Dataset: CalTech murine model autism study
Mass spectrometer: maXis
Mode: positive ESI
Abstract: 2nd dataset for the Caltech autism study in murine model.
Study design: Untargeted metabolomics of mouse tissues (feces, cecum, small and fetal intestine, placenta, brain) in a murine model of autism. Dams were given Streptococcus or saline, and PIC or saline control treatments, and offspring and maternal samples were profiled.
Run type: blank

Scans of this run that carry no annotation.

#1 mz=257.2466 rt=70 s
           Peak m/z  Relative intensity
=======================================
           127.1000                0.11
           129.9945                0.10
           132.9570                0.39
           142.9544                0.10
           150.9693                0.34
           156.9799                0.07
           168.1851                0.08
           172.9815                0.10
           173.9830                1.00
           174.9672                0.17
           174.9918                0.13
           177.0045                0.09
           191.9691                0.10
           192.9771                0.10
           195.0190                0.09
           196.9482                0.11
           197.0070                0.12
           212.9838                0.13
           215.9938                0.12
           218.0294                0.12
           232.9950                0.11
           239.1481                0.09

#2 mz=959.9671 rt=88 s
           Peak m/z  Relative intensity
=======================================
           417.0181                0.06
           433.3622                0.11
           505.0789                0.07
           514.8269                0.07
           523.3442                0.09
           538.9220                0.05
           563.8898                0.05
           569.5356                0.08
           602.6833                0.05
           629.6316                0.07
           637.3622                0.06
           664.9328                0.10
           693.9521                0.09
           850.0405                0.06
           860.2709                0.06
           866.0245                0.10
           912.3718                0.08
           950.9979                0.06
           957.9247                0.07
           958.0002                0.19
           959.9687                1.00

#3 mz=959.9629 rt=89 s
           Peak m/z  Relative intensity
=======================================
           126.0256                0.09
           247.9257                0.12
           266.2502                0.08
           411.9244                0.07
           467.9332                0.09
           635.9607                0.07
           658.5490                0.07
           678.4532                0.08
           681.9021                0.12
           706.6279                0.07
           714.9406                0.07
           728.8528                0.09
           761.6043                0.11
           777.0424                0.10
           788.2321                0.09
           825.9974                0.11
           840.2697                0.11
           923.0021                0.12
           955.9902                0.12
           956.9841                0.08
           957.9924                0.29
           959.9693                1.00

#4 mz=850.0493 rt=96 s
           Peak m/z  Relative intensity
=======================================
           175.9869                0.05
           204.0844                0.08
           228.9044                0.05
           232.9191                0.04
           247.9306                0.06
           254.9269                0.06
           290.9245                0.06
           317.9375                0.05
           347.0307                0.06
           410.9956                0.05
           510.7257                0.05
           623.4416                0.06
           623.7899                0.05
           644.7639                0.07
           661.1337                0.05
           675.9764                0.19
           789.2881                0.07
           807.9982                1.00
           809.0078                0.24
           809.1314                0.05
           809.9904                0.06
           850.0375                0.37

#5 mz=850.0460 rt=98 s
           Peak m/z  Relative intensity
=======================================
           182.9699                0.06
           183.0742                0.08
           246.9285                0.06
           274.9802                0.09
           357.9539                0.06
           390.3832                0.06
           412.9630                0.05
           461.9772                0.06
           523.3008                0.07
           538.4930                0.08
           559.8865                0.06
           563.9561                0.11
           609.2176                0.08
           627.7333                0.07
           655.9896                0.07
           666.3942                0.06
           675.9766                0.09
           805.9288                0.06
           808.0078                1.00
           809.0013                0.23
           813.2119                0.09
           850.0559                0.22

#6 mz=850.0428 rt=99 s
           Peak m/z  Relative intensity
=======================================
            80.9481                0.08
           153.0036                0.06
           234.9705                0.10
           243.9344                0.08
           245.9377                0.07
           249.8934                0.07
           292.9172                0.06
           451.9271                0.06
           482.7316                0.06
           491.8217                0.06
           563.9696                0.07
           563.9830                0.09
           564.9613                0.07
           635.9733                0.09
           657.0032                0.06
           665.2336                0.08
           675.8431                0.07
           675.9794                0.15
           694.0084                0.08
           808.0022                1.00
           808.9769                0.12
           850.0515                0.39

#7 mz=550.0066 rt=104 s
           Peak m/z  Relative intensity
=======================================
            95.0088                0.09
            98.9691                0.10
           102.0334                0.09
           133.9695                0.34
           151.9799                0.08
           232.9316                0.12
           246.0135                0.09
           247.9325                0.08
           311.0513                0.08
           317.0834                0.09
           340.1155                0.12
           417.1190                0.10
           430.2041                0.09
           476.8766                0.08
           484.1348                0.09
           525.9897                0.10
           526.9940                1.00
           527.4941                0.15
           527.9904                0.18
           528.9787                0.10
           535.8549                0.11
           547.2642                0.10

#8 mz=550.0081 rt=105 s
           Peak m/z  Relative intensity
=======================================
           131.9763                0.11
           133.9681                0.26
           150.9672                0.19
           159.0075                0.13
           207.9167                0.12
           246.0782                0.11
           247.9327                0.18
           248.2451                0.12
           249.0027                0.12
           259.9287                0.12
           306.9152                0.15
           519.0013                0.12
           519.5088                0.24
           520.5479                0.19
           525.9505                0.15
           526.4963                0.27
           526.9996                1.00
           527.4918                0.76
           531.5198                0.14
           534.0026                0.13
           545.9639                0.17
           548.2084                0.13

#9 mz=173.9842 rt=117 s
           Peak m/z  Relative intensity
=======================================
            90.9032                0.30
           111.9886                0.19
           125.9645                0.14
           126.9234                0.21
           129.9911                0.10
           131.9254                0.13
           132.9595                0.10
           134.9266                0.09
           142.9467                0.15
           149.9420                0.21
           150.0154                0.39
           150.9685                0.31
           152.9542                0.25
           155.9709                0.49
           158.0574                0.17
           165.0011                0.18
           167.0197                0.14
           167.9411                0.39
           168.0279                0.16
           168.9784                0.56
           169.9808                0.19
           173.9821                1.00

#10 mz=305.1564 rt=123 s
           Peak m/z  Relative intensity
=======================================
            97.9927                0.11
           110.0710                0.10
           115.0537                0.10
           145.0968                0.12
           151.0154                0.09
           151.1493                0.11
           157.1595                0.09
           175.1502                0.08
           221.0309                0.06
           234.1546                0.10
           236.9593                0.07
           261.2204                0.08
           267.8960                0.12
           280.9832                0.06
           281.0465                0.09
           282.0271                0.08
           286.2585                0.07
           289.2398                0.15
           305.1537                1.00

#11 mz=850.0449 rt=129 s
           Peak m/z  Relative intensity
=======================================
           175.9915                0.21
           203.8977                0.09
           357.9445                0.08
           359.9488                0.10
           370.9677                0.10
           428.2113                0.08
           452.9364                0.13
           471.9586                0.10
           512.7850                0.07
           578.1533                0.08
           607.2301                0.09
           631.1976                0.09
           670.5551                0.09
           675.9525                0.07
           676.9807                0.14
           677.1260                0.08
           808.0005                1.00
           808.9902                0.17
           809.0290                0.12
           844.4110                0.10
           847.6716                0.07
           850.0479                0.18

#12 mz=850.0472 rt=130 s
           Peak m/z  Relative intensity
=======================================
           215.1401                0.09
           235.9624                0.05
           245.9308                0.07
           297.1746                0.07
           319.9377                0.06
           340.9349                0.06
           523.9419                0.05
           536.9547                0.06
           563.9872                0.05
           636.9642                0.05
           655.9789                0.07
           661.7321                0.06
           676.0044                0.10
           679.2969                0.06
           738.5993                0.06
           776.3181                0.06
           807.9991                1.00
           808.6885                0.06
           808.9873                0.10
           845.4249                0.06
           848.3893                0.10
           850.0457                0.14
